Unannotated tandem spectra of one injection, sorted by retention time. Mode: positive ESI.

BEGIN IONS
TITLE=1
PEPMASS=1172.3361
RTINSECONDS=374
806.5684 100
732.5504 62
782.5652 40
807.5626 29
828.5355 27
806.5407 26
184.0732 24
1172.3254 24
732.5754 20
804.5350 18
804.5556 15
805.5400 14
782.5876 14
780.5473 14
END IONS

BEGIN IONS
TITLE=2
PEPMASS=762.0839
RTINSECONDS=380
184.0732 100
185.0763 43
186.0779 33
187.0822 5
758.5657 4
125.0006 4
END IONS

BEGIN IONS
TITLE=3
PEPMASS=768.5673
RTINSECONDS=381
599.5017 100
759.5703 85
627.5164 85
579.5330 78
760.5695 78
758.5654 35
184.0731 31
761.5773 28
625.5071 27
626.5126 18
313.2731 11
170.0569 7
751.5468 6
185.0764 5
END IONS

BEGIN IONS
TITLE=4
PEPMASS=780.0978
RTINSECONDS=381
759.5683 100
758.5661 65
184.0729 62
760.5724 48
721.4766 12
597.4853 9
185.0763 7
575.5006 3
624.5016 2
END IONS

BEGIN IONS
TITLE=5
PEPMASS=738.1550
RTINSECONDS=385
575.5004 100
717.5214 77
576.5045 75
716.5146 53
600.5069 44
599.5068 36
597.4854 35
601.5096 32
718.5154 29
577.5017 27
577.5229 15
695.4662 14
164.0066 10
313.2765 8
END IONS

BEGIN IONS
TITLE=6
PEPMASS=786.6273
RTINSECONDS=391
184.0725 100
185.0757 46
186.0774 20
784.0712 5
124.9996 5
END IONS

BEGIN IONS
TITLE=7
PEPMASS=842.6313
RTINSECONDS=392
784.5831 100
842.6338 19
184.0733 15
657.5716 2
END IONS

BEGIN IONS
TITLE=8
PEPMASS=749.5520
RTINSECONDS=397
386.2763 100
385.2727 55
608.5109 39
364.2609 39
365.2635 30
731.5171 5
509.2847 5
266.2854 4
508.2843 4
279.2677 3
280.2733 3
607.5038 2
267.2862 2
184.0733 2
END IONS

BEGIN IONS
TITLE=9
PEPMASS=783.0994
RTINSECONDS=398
184.0732 100
185.0762 6
125.0005 3
END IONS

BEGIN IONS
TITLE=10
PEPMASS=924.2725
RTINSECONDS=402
924.2680 100
355.0709 36
429.0885 34
371.1018 31
445.1205 18
341.0202 15
281.0514 12
889.2411 10
808.5958 6
889.2130 5
297.0825 5
907.6722 4
223.0681 3
266.9964 3
END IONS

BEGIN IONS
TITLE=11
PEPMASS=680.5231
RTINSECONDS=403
680.5220 100
335.2558 42
385.2754 21
663.4941 16
337.2731 12
645.4813 12
361.2748 7
293.2258 6
311.2333 5
359.2536 3
145.1002 3
243.2124 3
173.1303 2
287.2426 2
END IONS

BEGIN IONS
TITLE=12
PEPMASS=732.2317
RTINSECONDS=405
184.0735 100
591.5244 60
590.5331 18
590.5045 14
589.5192 14
185.0765 10
85.1036 3
END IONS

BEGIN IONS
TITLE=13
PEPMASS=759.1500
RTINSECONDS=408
184.0726 100
185.0786 8
757.5472 5
757.1349 3
124.9984 3
86.0967 2
END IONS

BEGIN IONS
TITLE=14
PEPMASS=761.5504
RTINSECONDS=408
184.0724 100
185.0748 41
759.1519 11
125.0002 10
86.0982 4
497.3437 3
496.3388 3
578.5203 2
END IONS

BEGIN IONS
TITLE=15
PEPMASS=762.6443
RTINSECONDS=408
184.0725 100
185.0754 57
186.0773 32
760.1487 7
125.0000 7
86.0982 3
497.3417 2
END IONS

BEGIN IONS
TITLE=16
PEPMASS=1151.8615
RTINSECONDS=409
782.5652 100
760.5834 99
783.5711 49
761.5906 46
1151.8567 40
184.0749 11
723.4809 8
762.5448 3
774.6121 2
END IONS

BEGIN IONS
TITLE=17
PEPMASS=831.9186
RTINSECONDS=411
810.5945 100
184.0727 82
811.5964 64
811.6265 26
786.5953 16
811.5654 10
786.6309 10
812.5982 7
812.6345 7
185.0774 6
END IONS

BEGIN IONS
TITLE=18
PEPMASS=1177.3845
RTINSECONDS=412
760.5841 100
834.5984 51
835.5978 13
761.5863 12
184.0724 12
808.5577 4
END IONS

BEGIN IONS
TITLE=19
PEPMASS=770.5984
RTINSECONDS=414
770.5938 100
629.5396 45
184.0732 14
628.5344 6
627.5321 4
761.5880 2
342.3102 2
762.5839 1
341.3002 1
END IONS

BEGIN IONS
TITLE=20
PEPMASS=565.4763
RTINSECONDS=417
565.4700 100
547.5283 83
283.2065 70
285.2416 40
547.4612 35
547.4832 35
311.2571 32
337.2764 24
283.2257 24
262.2504 21
263.2549 17
263.2386 10
203.1357 8
191.1450 7
END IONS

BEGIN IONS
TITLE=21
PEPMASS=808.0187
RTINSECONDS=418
787.6042 100
786.5999 87
184.0728 62
788.6072 34
185.0764 7
749.5126 5
652.5327 3
652.5526 2
END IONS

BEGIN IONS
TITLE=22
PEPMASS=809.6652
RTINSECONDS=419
184.0727 100
750.5122 31
626.5198 25
786.6018 20
625.5104 8
185.0756 7
749.5078 6
604.5334 6
146.9813 5
788.5934 4
787.5958 3
654.5505 3
END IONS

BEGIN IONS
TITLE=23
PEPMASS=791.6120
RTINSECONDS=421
791.6103 100
650.5199 27
748.4936 12
184.0724 8
186.0767 6
787.6028 4
185.0774 4
628.5304 3
651.5270 2
187.0798 2
668.5295 2
164.0071 2
606.5461 1
649.5078 1
END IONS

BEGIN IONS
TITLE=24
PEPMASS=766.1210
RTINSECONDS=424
625.5116 100
603.5378 77
604.5368 69
745.5619 59
627.5411 52
628.5457 40
746.5535 39
744.5564 30
629.5410 20
605.5430 15
624.5027 13
628.5679 13
341.3031 9
605.5222 8
END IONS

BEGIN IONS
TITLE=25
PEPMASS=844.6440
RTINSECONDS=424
786.5994 100
844.6531 17
184.0732 12
END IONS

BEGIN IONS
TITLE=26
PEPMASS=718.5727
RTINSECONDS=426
718.5656 100
577.5173 74
184.0724 24
END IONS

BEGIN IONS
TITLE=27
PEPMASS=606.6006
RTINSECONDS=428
339.2889 100
571.4706 45
589.4849 23
313.2717 19
336.1786 7
279.1125 7
307.2293 5
337.2668 5
280.1139 5
233.1905 4
285.2409 3
335.1786 3
272.2137 3
333.2443 3
END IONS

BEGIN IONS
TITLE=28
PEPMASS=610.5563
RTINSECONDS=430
575.4929 100
593.5028 21
338.2772 21
339.2809 18
312.2620 16
313.2658 13
337.2713 12
311.2574 11
340.2935 5
341.2945 4
336.2636 4
314.2777 3
315.2804 2
574.4932 2
END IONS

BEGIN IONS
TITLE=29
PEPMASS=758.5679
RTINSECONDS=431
758.5652 100
184.0728 28
617.5471 11
603.5329 4
124.9991 1
END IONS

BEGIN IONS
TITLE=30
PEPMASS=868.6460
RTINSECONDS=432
810.5972 100
868.6553 21
808.5210 14
184.0734 12
765.4689 5
683.5930 3
END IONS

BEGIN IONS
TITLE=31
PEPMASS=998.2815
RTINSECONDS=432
998.2828 100
371.1002 27
355.0703 24
429.0854 21
963.2518 18
445.1183 13
341.0133 13
281.0518 11
503.1086 9
266.9967 7
981.5750 5
519.1383 4
812.6286 2
223.0614 2
END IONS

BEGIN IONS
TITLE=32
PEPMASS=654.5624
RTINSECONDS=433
654.5567 100
339.2894 61
619.5303 39
381.3022 12
337.2744 9
341.3015 7
265.2542 4
340.2926 3
357.3016 2
355.2886 2
599.5063 2
637.5446 2
247.2490 1
END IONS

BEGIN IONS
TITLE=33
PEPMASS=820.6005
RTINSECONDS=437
820.6113 100
679.5639 36
184.0734 16
812.6131 3
END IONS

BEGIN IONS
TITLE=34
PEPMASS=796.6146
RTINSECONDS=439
655.5624 100
184.0739 18
654.5514 5
653.5490 3
END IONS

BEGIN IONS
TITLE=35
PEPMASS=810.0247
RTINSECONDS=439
184.0738 100
750.5225 5
626.5165 4
627.5092 4
788.6092 3
668.5541 3
655.5479 3
524.3634 3
808.0044 3
END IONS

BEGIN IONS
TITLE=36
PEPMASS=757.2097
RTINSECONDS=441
739.6249 100
738.6217 50
577.5729 50
264.2691 38
576.5748 27
184.0721 15
265.2703 11
558.5607 10
616.5752 8
559.5635 7
615.5613 6
594.5776 4
252.2659 3
282.2761 3
END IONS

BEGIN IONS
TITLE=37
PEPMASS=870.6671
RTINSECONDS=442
812.6143 100
870.6647 20
184.0732 11
END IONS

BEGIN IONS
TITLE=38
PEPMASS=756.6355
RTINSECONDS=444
615.5607 100
738.6191 42
184.0727 30
576.5706 17
614.5564 11
264.2684 11
613.5529 7
558.5586 5
594.5759 3
END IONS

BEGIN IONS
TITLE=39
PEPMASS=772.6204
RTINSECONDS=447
631.5632 100
184.0730 17
END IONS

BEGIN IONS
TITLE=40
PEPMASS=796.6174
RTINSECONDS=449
655.5648 100
184.0737 19
788.6157 4
369.3354 4
END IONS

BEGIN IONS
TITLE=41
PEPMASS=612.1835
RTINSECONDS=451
577.5104 100
576.5068 44
340.2933 36
339.2876 31
312.2620 30
313.2706 26
314.2783 20
341.2961 19
338.2775 19
311.2593 17
595.5194 12
337.2748 11
315.2804 9
612.1831 6
END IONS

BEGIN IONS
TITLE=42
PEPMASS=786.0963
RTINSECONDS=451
184.0737 100
125.0004 3
644.5625 3
END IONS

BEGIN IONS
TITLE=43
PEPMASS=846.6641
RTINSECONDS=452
788.6150 100
846.6637 21
184.0736 13
705.5800 4
END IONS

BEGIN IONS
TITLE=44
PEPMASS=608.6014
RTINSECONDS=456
573.4894 100
337.2720 49
311.2573 42
313.2726 31
608.6009 29
339.2864 28
591.5007 21
575.5059 17
591.4860 13
590.5923 12
496.2740 11
264.2647 9
263.2355 7
591.5180 7
END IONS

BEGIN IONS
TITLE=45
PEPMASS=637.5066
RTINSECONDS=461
602.5193 100
340.2926 46
338.2772 43
339.2892 43
337.2734 41
620.5305 24
601.5187 4
263.2375 4
264.2409 3
528.4858 2
364.2930 2
314.2782 2
END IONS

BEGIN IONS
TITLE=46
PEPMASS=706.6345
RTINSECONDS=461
565.5538 100
88.1139 68
184.0710 26
689.5671 23
314.2747 20
394.3058 14
315.2780 14
88.0760 13
313.2741 13
671.5623 13
393.2848 10
392.2894 9
629.5515 8
337.2758 7
END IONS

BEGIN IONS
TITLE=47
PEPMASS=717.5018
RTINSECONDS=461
657.4754 100
319.1946 92
576.5060 64
321.2140 33
375.2184 20
184.0725 17
616.1777 12
345.2081 10
597.4547 6
610.2526 3
386.0207 2
END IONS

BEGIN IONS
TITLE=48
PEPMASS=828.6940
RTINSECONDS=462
666.6370 100
648.6267 51
184.0734 33
810.6709 17
769.4805 15
630.6159 9
645.4849 8
185.0764 7
264.2681 5
793.6158 4
282.2792 4
577.5167 3
785.5226 3
300.2916 3
END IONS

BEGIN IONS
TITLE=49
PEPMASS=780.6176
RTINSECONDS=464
389.3063 100
392.2936 47
639.5712 32
512.3125 8
762.5789 4
184.0740 3
307.3014 3
294.3168 3
END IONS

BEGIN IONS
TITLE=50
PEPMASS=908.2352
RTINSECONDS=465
908.2399 100
355.0710 24
371.1010 23
445.1212 16
429.0900 11
341.0194 7
281.0521 7
266.9997 3
297.0844 2
519.1417 2
223.0640 2
521.1180 1
503.1174 1
207.0330 1
END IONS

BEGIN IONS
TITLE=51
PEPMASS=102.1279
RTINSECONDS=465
102.1297 100
60.0485 47
60.0852 12
58.0683 11
74.0990 8
72.0833 2
END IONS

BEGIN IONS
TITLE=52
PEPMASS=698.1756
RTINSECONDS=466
638.1561 100
698.1785 52
594.1665 32
521.1505 12
656.1718 10
521.1234 9
353.3066 6
593.1627 3
636.1599 2
339.2969 2
END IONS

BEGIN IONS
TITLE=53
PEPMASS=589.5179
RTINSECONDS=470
589.5202 100
554.5121 63
315.2800 23
314.2779 22
316.2829 12
313.2754 8
552.5132 5
572.5169 3
553.5137 2
241.2451 1
END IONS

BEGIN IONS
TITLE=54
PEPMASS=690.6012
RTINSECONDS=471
690.5964 100
673.5648 17
655.5569 12
338.2785 5
391.3197 5
392.3196 5
337.2703 3
339.2830 2
575.4935 2
341.2951 2
367.3113 2
343.3038 2
366.3149 1
369.3465 1
END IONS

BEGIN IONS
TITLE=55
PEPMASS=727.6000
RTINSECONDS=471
667.4832 100
607.4534 35
381.2962 33
295.1938 22
382.3007 18
59.0644 17
550.4905 14
710.5478 7
692.5840 7
382.3200 7
131.0897 6
625.5101 5
555.2953 5
311.2390 5
END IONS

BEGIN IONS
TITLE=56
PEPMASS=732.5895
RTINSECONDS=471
591.5696 100
184.0729 15
END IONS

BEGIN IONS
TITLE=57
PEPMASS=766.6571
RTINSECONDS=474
766.6505 100
625.5151 41
264.2693 14
586.5876 7
184.0724 3
339.2871 3
252.2686 3
604.5911 2
624.4961 2
731.6228 2
588.5966 1
577.5200 1
493.3589 1
389.3022 1
END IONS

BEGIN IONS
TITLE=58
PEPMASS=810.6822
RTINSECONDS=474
792.6695 100
630.6171 49
184.0735 37
264.2696 26
751.5735 19
612.6059 15
627.5879 10
648.6275 6
282.2788 3
614.6212 2
627.5308 2
END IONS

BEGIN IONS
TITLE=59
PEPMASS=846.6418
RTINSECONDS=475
846.6337 100
788.6169 23
184.0734 22
550.3289 1
828.6890 1
787.5756 1
787.6768 1
465.3392 1
124.9986 1
787.6545 1
END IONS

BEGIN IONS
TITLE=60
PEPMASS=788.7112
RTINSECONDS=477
184.0728 100
185.0757 32
770.6585 11
125.0003 6
786.1378 4
86.0982 2
END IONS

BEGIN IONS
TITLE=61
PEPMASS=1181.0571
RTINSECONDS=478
577.5190 100
612.5551 96
551.5020 56
313.2741 32
586.5375 26
339.2883 25
1181.0413 17
595.5240 13
578.5225 8
569.5143 8
613.5498 3
614.5547 3
613.5648 3
286.2218 2
END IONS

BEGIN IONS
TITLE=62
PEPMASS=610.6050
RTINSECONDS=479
575.4988 100
313.2758 37
339.2889 36
337.2741 29
311.2620 22
593.5108 7
355.0723 4
577.5174 3
593.5758 3
133.1011 3
END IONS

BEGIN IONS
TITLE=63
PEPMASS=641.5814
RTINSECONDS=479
606.5434 100
341.2963 59
340.2935 52
641.5794 32
342.2995 29
339.2900 19
624.5536 12
604.5368 6
605.5399 4
END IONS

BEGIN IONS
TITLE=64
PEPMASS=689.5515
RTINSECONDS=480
672.5598 100
654.5525 92
339.2877 38
340.2918 36
390.3078 27
389.3049 21
316.2709 9
315.2712 8
297.2609 4
298.2617 4
338.2802 3
333.2769 2
671.5693 2
217.1961 2
END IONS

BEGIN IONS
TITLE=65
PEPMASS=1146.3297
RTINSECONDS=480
1146.3219 100
355.0682 15
371.1006 15
429.0877 12
445.1213 9
1111.2893 8
281.0486 5
341.0186 4
651.1465 3
503.0989 3
266.9949 2
1111.2307 2
577.1176 2
223.0647 1
END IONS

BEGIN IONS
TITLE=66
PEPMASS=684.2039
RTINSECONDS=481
684.2002 100
429.0891 28
341.0180 25
355.0697 12
221.0839 5
207.0321 3
281.0500 3
266.9998 3
400.9886 2
147.0661 2
324.9860 1
295.1030 1
474.9973 1
73.0481 1
END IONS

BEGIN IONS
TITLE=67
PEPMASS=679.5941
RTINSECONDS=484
602.5216 100
382.3048 97
380.2883 86
381.3006 74
379.2860 70
59.0640 57
574.4933 54
408.3198 39
662.5436 31
407.3191 26
263.2379 8
644.5386 8
601.5202 7
573.4902 7
END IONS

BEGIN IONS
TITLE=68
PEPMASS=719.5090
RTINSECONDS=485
659.4907 100
321.2097 61
319.1963 29
578.5240 18
375.2220 10
184.0735 7
602.5837 7
377.2401 7
599.4822 5
604.5322 4
END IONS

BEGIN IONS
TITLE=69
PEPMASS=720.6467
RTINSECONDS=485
720.6469 100
579.5338 44
660.4948 37
100.1136 29
184.0738 24
321.2108 12
322.2138 9
320.1986 7
319.1945 6
629.6125 3
659.4861 2
END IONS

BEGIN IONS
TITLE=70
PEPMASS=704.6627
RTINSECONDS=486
704.6682 100
184.0730 15
59.0631 12
185.0733 4
628.6118 3
449.3564 3
669.5641 3
687.5435 3
646.6093 2
387.3044 1
686.5820 1
628.5923 1
379.2787 1
601.5206 1
END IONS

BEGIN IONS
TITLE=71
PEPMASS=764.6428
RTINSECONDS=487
623.5038 100
465.3389 26
491.3742 19
603.5350 16
184.0722 11
467.3689 11
575.5048 10
747.6018 7
579.5296 6
493.3872 5
185.0767 4
577.5212 3
729.5893 3
265.2526 2
END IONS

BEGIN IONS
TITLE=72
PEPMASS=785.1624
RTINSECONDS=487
184.0728 100
644.5977 27
185.0778 16
766.6667 16
605.5375 15
643.5919 14
643.6163 13
644.6177 8
578.5208 7
125.0008 7
577.5011 6
END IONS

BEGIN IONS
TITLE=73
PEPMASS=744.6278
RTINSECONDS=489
744.6195 100
603.5333 57
184.0739 21
643.5306 3
END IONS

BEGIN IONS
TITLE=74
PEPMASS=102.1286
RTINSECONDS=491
102.1297 100
60.0485 69
60.0842 19
58.0696 16
74.1000 10
72.0842 3
57.0743 1
END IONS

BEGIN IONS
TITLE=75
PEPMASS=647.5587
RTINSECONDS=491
647.5606 100
629.6061 72
341.3060 13
363.2902 11
262.2534 9
289.2517 6
339.2895 6
263.2567 6
611.5993 5
555.5088 4
630.5515 4
264.2694 4
265.2708 3
365.3047 2
END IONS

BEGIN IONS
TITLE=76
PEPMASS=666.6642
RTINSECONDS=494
631.5558 100
575.5030 65
395.3156 59
649.5659 47
393.3007 38
367.2848 30
369.3022 27
342.3095 25
364.2923 23
341.3022 22
648.6275 21
343.3125 16
365.2975 16
340.2935 11
END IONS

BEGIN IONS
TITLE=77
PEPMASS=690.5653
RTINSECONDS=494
655.5645 100
673.5768 87
339.2900 61
391.3213 48
367.3219 29
363.2891 25
393.3372 12
337.2732 12
317.2862 11
289.2532 5
365.3064 5
342.3099 4
343.3104 3
299.2739 3
END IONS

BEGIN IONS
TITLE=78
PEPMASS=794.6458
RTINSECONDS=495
794.6444 100
184.0738 10
653.5451 10
575.5037 5
495.3837 5
521.3839 5
523.4022 4
497.3853 3
759.6495 3
745.5934 2
605.5449 1
735.5407 1
603.5366 1
369.3505 1
END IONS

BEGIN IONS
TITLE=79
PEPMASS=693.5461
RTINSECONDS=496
693.5422 100
658.5748 22
676.5867 17
574.4886 11
396.3172 9
341.2965 7
340.2935 7
422.3340 5
395.3190 5
393.3251 5
59.0641 5
602.5232 5
421.3313 5
394.2993 4
END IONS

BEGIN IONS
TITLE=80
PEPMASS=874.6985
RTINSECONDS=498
816.6459 100
184.0733 13
575.4996 4
787.6048 3
601.5145 2
577.5167 2
END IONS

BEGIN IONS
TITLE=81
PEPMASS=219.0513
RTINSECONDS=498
98.9763 100
159.0329 37
158.9988 8
54.9896 8
71.9556 4
177.0049 3
129.0679 2
END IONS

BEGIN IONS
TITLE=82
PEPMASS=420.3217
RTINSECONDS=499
420.3214 100
325.0417 49
313.0093 47
162.9494 19
297.0201 19
411.3104 18
403.1472 16
411.3232 11
222.0163 11
355.0898 10
282.9565 9
281.0189 8
343.0589 7
264.2657 6
END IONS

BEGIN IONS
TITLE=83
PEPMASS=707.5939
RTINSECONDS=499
707.5859 100
59.0640 8
623.4958 8
184.0764 7
250.2518 6
630.6309 4
616.5986 4
602.5322 4
690.5786 3
165.0985 2
630.5328 1
74.0996 1
689.6331 1
575.4885 1
END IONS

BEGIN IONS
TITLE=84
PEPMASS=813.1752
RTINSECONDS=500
794.6856 100
632.6335 51
795.6907 41
264.2688 39
184.0733 29
633.6375 16
614.6204 14
650.6437 6
615.6260 5
801.6877 4
265.2717 4
802.6924 4
616.6390 4
282.2781 4
END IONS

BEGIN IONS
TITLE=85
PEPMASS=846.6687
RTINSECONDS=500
788.6150 100
184.0746 18
787.5588 13
759.5762 5
788.6821 5
823.6757 3
663.5638 3
661.6171 3
764.5769 3
601.5218 3
758.4656 2
599.5054 2
666.6669 2
790.6193 2
END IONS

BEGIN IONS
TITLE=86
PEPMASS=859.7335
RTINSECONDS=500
801.6841 100
184.0730 19
824.6850 3
385.2723 2
796.6872 2
END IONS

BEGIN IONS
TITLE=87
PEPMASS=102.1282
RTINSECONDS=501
102.1296 100
60.0489 82
58.0687 19
74.0995 15
60.0842 14
72.0831 3
END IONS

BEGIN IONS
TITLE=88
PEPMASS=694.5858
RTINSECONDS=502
579.5334 100
694.5852 44
603.5281 8
394.3065 7
397.3243 6
676.6635 5
631.6177 5
396.3186 5
395.3094 5
264.2661 3
677.5943 3
393.3000 3
676.6385 3
659.5856 2
END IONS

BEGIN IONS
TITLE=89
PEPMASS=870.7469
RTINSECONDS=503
812.6093 100
184.0740 60
794.6854 16
853.6186 12
197.0801 11
853.6522 10
783.5783 9
811.5509 8
576.5054 7
810.6395 6
571.3948 6
687.5618 5
185.0744 5
614.4838 4
END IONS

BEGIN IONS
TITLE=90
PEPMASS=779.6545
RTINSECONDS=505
132.1391 100
779.6609 53
744.6258 19
602.5161 12
576.5175 10
578.5272 10
720.5709 9
548.4794 9
630.5482 9
638.5336 8
762.6389 7
604.5408 6
721.5873 6
575.5015 6
END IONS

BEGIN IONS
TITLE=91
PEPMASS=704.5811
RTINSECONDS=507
704.5767 100
383.3140 24
184.0722 11
669.5757 5
627.5353 4
287.2395 4
431.3247 4
687.5427 3
601.5099 3
405.3018 3
599.4963 3
431.3065 3
575.5014 3
599.5076 3
END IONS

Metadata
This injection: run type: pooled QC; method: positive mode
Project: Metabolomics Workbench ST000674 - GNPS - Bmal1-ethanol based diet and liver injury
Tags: Metabolomics Workbench, ST000674, MS analysis
